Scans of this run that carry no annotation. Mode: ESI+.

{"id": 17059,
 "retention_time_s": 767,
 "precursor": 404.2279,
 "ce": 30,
 "mz": [59.0605,63.0957,74.0964,88.1122],
 "RelativeIntensity": [44.4,22.4,27.3,100.0]}

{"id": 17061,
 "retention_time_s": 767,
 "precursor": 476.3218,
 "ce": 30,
 "mz": [59.0605,74.0965,88.1118,97.0646,105.0533,183.8931,266.2843,356.2715,406.3492],
 "RelativeIntensity": [69.4,51.6,100.0,42.0,37.0,39.1,47.6,40.2,48.8]}

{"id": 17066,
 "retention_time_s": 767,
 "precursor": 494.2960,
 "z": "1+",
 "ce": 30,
 "mz": [75.1273,97.2327,97.9813,100.1761,132.9758],
 "RelativeIntensity": [92.4,93.8,89.2,88.4,100.0]}

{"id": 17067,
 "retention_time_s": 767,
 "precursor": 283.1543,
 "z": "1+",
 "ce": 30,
 "mz": [56.0393,58.0223,59.1711,69.7927,195.3717,247.9678],
 "RelativeIntensity": [100.0,86.5,87.2,94.3,89.1,90.9]}

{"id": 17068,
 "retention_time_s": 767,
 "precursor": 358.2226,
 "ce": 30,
 "mz": [74.0963,88.1119,102.1278,127.9854,249.0718,312.9940],
 "RelativeIntensity": [63.8,100.0,75.3,42.5,47.6,50.6]}

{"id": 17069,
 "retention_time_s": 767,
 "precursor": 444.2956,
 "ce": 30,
 "mz": [81.3115,88.1121,102.1273,122.1719,315.8258],
 "RelativeIntensity": [39.2,100.0,53.5,35.7,42.6]}

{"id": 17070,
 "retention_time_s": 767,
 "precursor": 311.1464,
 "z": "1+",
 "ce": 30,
 "mz": [50.6272,57.1295,70.7636,71.8384,79.2260,100.1232,142.6725,189.7627,294.0136],
 "RelativeIntensity": [81.5,92.9,89.6,84.5,90.0,84.6,98.6,89.9,100.0]}

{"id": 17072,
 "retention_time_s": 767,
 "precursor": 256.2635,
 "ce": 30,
 "mz": [62.7500,74.8561,111.0438,256.2635],
 "RelativeIntensity": [17.8,19.2,24.9,100.0]}

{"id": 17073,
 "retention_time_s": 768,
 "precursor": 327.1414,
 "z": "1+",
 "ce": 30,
 "mz": [50.2640,51.5124,53.3904,59.1476,76.1946,88.1122,95.7582,223.7282],
 "RelativeIntensity": [69.4,69.1,82.2,66.3,63.7,100.0,72.9,73.6]}

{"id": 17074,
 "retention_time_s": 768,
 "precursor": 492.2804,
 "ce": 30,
 "mz": [55.0437,59.0604,74.0965,88.1118,102.1277,113.0597,165.9922,386.0794],
 "RelativeIntensity": [26.9,47.6,32.7,60.4,100.0,35.6,27.9,29.2]}

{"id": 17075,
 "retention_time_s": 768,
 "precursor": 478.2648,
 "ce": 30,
 "mz": [53.7331,59.0604,64.2047,69.4019,85.6885,88.1118,396.1749],
 "RelativeIntensity": [6.7,9.6,7.8,8.0,7.5,100.0,7.3]}

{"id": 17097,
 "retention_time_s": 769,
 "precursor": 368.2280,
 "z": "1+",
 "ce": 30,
 "mz": [70.8110,88.1119],
 "RelativeIntensity": [82.3,100.0]}

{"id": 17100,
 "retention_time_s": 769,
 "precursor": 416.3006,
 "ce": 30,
 "mz": [88.1119,101.4295,102.1273,120.6926,377.2372],
 "RelativeIntensity": [100.0,32.6,39.4,25.8,29.6]}

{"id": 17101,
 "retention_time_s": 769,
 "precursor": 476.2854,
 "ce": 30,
 "mz": [59.0603,88.1120,145.4429,146.4836,395.6987],
 "RelativeIntensity": [72.0,100.0,48.4,48.1,45.0]}

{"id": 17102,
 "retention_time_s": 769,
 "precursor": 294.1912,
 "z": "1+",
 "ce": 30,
 "mz": [51.9396,54.5708,63.2154,63.6667,71.8850,291.7807],
 "RelativeIntensity": [91.4,100.0,82.5,87.7,86.1,94.8]}

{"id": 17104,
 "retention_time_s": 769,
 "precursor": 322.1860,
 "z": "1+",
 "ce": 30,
 "mz": [55.9022,58.0043,64.0018,65.0046,72.9005,77.9374,78.9556,89.9067,117.0387,120.0328,122.9501,147.0986,164.9300,168.1681,169.9124,172.0467,189.9316,190.0184,199.1687,202.2281,215.8798,242.9407,253.1828,261.7596,268.9309,276.0381,302.2213,320.0851],
 "RelativeIntensity": [70.9,77.1,79.9,72.8,82.8,69.8,76.1,76.5,75.2,77.5,72.9,89.3,77.0,74.5,81.4,82.0,73.7,100.0,77.4,76.3,72.7,94.3,76.2,74.9,85.3,84.4,69.5,73.1]}

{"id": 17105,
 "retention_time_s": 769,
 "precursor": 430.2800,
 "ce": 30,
 "mz": [57.5970,65.3428,75.4346,88.1118,142.6272,148.5181,259.1344],
 "RelativeIntensity": [22.0,28.1,19.4,100.0,22.9,21.5,20.5]}

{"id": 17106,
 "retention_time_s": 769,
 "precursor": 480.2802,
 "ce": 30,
 "mz": [60.6455,81.1372,88.1122,166.1638],
 "RelativeIntensity": [56.6,58.2,100.0,55.5]}

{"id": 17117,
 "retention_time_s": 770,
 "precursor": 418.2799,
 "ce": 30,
 "mz": [59.0604,74.0966,88.1121,132.9081,155.0761,177.8583],
 "RelativeIntensity": [45.3,44.3,100.0,35.8,34.6,33.0]}

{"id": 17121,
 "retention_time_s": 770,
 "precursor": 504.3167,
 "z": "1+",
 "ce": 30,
 "mz": [74.0379,88.1121,97.0648,102.1276,312.0322,317.8980,472.1845,499.3972],
 "RelativeIntensity": [31.3,100.0,32.1,41.7,30.2,30.5,32.8,31.8]}

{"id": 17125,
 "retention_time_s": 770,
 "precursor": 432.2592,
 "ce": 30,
 "mz": [59.0604,74.0966,88.1120,364.1089],
 "RelativeIntensity": [33.1,19.1,100.0,17.2]}

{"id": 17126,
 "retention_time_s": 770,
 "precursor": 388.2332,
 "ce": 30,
 "mz": [59.0600,88.1120,100.6810,111.2657,113.0589,186.3446],
 "RelativeIntensity": [16.7,100.0,13.8,15.2,14.7,15.9]}

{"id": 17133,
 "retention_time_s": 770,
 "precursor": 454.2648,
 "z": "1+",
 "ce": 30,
 "mz": [85.6012,114.5659,130.9559,137.6419,179.2533,199.0449,248.5228],
 "RelativeIntensity": [97.2,100.0,91.3,91.0,97.4,84.4,85.8]}

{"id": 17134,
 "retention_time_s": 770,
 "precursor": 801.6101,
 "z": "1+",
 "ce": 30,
 "mz": [148.9868,184.0731,185.0772,186.0772,366.2774,799.3649],
 "RelativeIntensity": [4.1,100.0,33.7,18.4,3.6,4.3]}

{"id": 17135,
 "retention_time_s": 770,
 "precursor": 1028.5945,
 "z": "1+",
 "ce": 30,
 "mz": [119.0851,356.8707,471.2249,534.3104,569.3253],
 "RelativeIntensity": [100.0,12.3,12.5,11.4,14.9]}

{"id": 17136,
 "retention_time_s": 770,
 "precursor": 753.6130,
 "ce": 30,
 "mz": [120.9662,164.0089,184.0733,256.2854,383.6964,536.8485,590.5212,612.5038,613.5176,710.4846],
 "RelativeIntensity": [10.8,12.2,100.0,3.4,3.1,4.1,4.7,8.5,9.6,5.0]}

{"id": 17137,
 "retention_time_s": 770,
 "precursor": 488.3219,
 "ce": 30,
 "mz": [59.0604,74.0962,77.0506,88.1120,179.1151],
 "RelativeIntensity": [48.0,45.4,33.3,100.0,32.4]}

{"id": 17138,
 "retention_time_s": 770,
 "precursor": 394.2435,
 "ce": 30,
 "mz": [62.9222,88.1121,139.1500,195.1229,346.1526],
 "RelativeIntensity": [54.9,100.0,58.5,94.1,56.0]}

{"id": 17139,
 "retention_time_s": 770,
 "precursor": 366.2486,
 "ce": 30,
 "mz": [100.8586,144.1070,302.0124],
 "RelativeIntensity": [86.3,94.1,100.0]}

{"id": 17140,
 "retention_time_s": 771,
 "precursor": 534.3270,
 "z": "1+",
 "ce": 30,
 "mz": [59.0604,65.9164,88.1120,394.2681,439.0464],
 "RelativeIntensity": [81.2,58.2,100.0,51.0,52.3]}

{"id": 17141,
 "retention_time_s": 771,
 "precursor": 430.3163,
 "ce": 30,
 "mz": [59.0604,59.9977,88.1119,375.3716],
 "RelativeIntensity": [29.0,26.8,100.0,32.1]}

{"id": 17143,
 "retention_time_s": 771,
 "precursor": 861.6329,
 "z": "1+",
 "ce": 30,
 "mz": [102.0549,111.8923,222.1433,247.1784,617.5498,618.5539],
 "RelativeIntensity": [27.8,12.3,10.2,13.3,100.0,12.0]}

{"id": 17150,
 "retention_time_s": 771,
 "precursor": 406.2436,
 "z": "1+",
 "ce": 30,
 "mz": [59.7398,60.7803,76.9636,88.1119,93.6275,294.6775],
 "RelativeIntensity": [40.3,44.0,40.4,100.0,38.5,43.6]}

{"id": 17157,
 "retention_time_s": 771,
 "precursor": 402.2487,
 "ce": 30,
 "mz": [88.1121,102.1276,380.3128,388.0014],
 "RelativeIntensity": [100.0,44.4,31.9,29.9]}

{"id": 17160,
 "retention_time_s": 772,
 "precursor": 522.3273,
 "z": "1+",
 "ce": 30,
 "mz": [62.0065,62.0481,88.1120,367.3505],
 "RelativeIntensity": [38.8,43.2,100.0,44.4]}

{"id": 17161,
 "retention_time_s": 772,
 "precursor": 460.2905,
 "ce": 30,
 "mz": [59.0606,88.1123,102.1277,119.0855,159.0650,238.2236,383.3175],
 "RelativeIntensity": [59.2,83.7,39.4,100.0,73.5,41.7,44.3]}

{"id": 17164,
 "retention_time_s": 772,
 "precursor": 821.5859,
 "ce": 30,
 "mz": [86.0965,99.0635,125.0001,146.9816,184.0733,288.7283,616.5403,638.5178,762.5093,821.5836],
 "RelativeIntensity": [7.6,2.3,3.4,25.9,100.0,2.5,5.9,17.3,11.3,6.7]}

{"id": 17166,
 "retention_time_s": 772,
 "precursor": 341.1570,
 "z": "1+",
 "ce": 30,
 "mz": [57.4754,64.7924,65.7984,72.8718,74.7285,94.4991,115.7472,134.5974,146.8634,284.1118],
 "RelativeIntensity": [86.5,90.5,81.0,81.6,100.0,92.0,81.5,77.6,85.6,76.3]}

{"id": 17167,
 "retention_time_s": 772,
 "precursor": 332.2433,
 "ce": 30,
 "mz": [51.0025,88.1120,108.9030,121.0666,207.9026],
 "RelativeIntensity": [44.7,100.0,41.9,50.1,60.0]}

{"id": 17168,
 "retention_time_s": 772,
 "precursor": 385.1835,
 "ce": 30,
 "mz": [88.1120,97.0642,109.0641,145.0940],
 "RelativeIntensity": [100.0,78.4,94.8,46.3]}

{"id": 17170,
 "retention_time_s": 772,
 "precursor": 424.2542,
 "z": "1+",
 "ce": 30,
 "mz": [50.8203,83.5496,86.3811,89.0592,104.6152,130.9217,392.7431],
 "RelativeIntensity": [90.0,81.1,74.7,100.0,82.1,87.9,77.7]}

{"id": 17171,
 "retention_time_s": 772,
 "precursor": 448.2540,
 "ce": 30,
 "mz": [50.5653,59.0606,88.1119,99.0433,154.2961],
 "RelativeIntensity": [12.5,15.6,100.0,16.6,12.9]}

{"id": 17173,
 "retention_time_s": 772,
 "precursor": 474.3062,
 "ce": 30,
 "mz": [51.5711,60.0389,62.9662,66.4126,67.4989,73.1925,88.1121,217.3841,247.6269,309.5465],
 "RelativeIntensity": [35.2,27.5,37.5,25.0,27.8,27.5,100.0,29.5,27.8,30.3]}

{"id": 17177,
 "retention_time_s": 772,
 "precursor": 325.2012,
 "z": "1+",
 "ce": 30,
 "mz": [58.6037,63.2603,70.1828,80.8050,93.4299,101.6605,111.4133,123.0809,126.4896,228.7404],
 "RelativeIntensity": [60.3,74.3,73.1,60.1,75.3,72.3,67.5,100.0,63.8,81.8]}

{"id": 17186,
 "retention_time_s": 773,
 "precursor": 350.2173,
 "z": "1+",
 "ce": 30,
 "mz": [60.6654,65.9674,112.2169,118.6153,153.6375,155.9894],
 "RelativeIntensity": [84.6,86.7,86.8,87.8,87.6,100.0]}

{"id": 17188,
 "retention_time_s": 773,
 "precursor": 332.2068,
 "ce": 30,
 "mz": [54.8169,88.1120,169.0866],
 "RelativeIntensity": [47.1,100.0,73.5]}

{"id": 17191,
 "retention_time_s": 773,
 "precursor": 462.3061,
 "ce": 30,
 "mz": [59.0604,71.0853,83.0853,88.1122,94.1072,95.0852,97.1006,102.1275,111.1171,381.7235],
 "RelativeIntensity": [67.2,56.9,58.1,100.0,43.4,49.5,74.5,93.6,50.7,39.1]}

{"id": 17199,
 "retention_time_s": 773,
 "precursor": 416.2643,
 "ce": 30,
 "mz": [88.1119,102.1274,135.9378,264.7326,287.7632,294.0934,398.3032],
 "RelativeIntensity": [100.0,46.0,35.6,31.1,36.8,32.4,37.0]}

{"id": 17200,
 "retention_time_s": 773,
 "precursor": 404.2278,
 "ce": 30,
 "mz": [59.0602,88.1119,178.0676,273.8997],
 "RelativeIntensity": [23.3,100.0,24.2,20.9]}

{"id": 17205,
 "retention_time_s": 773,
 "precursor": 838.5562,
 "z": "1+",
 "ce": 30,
 "mz": [89.0350,101.0177,120.9661,184.0732,222.0137,263.7261,358.2826],
 "RelativeIntensity": [10.8,13.1,15.5,93.2,100.0,12.0,10.6]}

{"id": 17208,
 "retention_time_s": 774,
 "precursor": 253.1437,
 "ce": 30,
 "mz": [51.4665,67.7365,120.9761,126.0048],
 "RelativeIntensity": [92.3,100.0,85.4,88.1]}

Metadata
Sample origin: Caenorhabditis elegans
Mass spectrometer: Thermo Orbitrap ID-X Tribrid
Study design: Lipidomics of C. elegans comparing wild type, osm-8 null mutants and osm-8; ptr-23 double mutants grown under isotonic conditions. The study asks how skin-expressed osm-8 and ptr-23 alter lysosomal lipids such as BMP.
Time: day 1 adult
Material: whole worms (day 1 adults)
Method: positive mode lipidomics, C18
Genotype: osm-8(dr170) mutant
Medium: NGM plates with OP50, 51 mM NaCl
Data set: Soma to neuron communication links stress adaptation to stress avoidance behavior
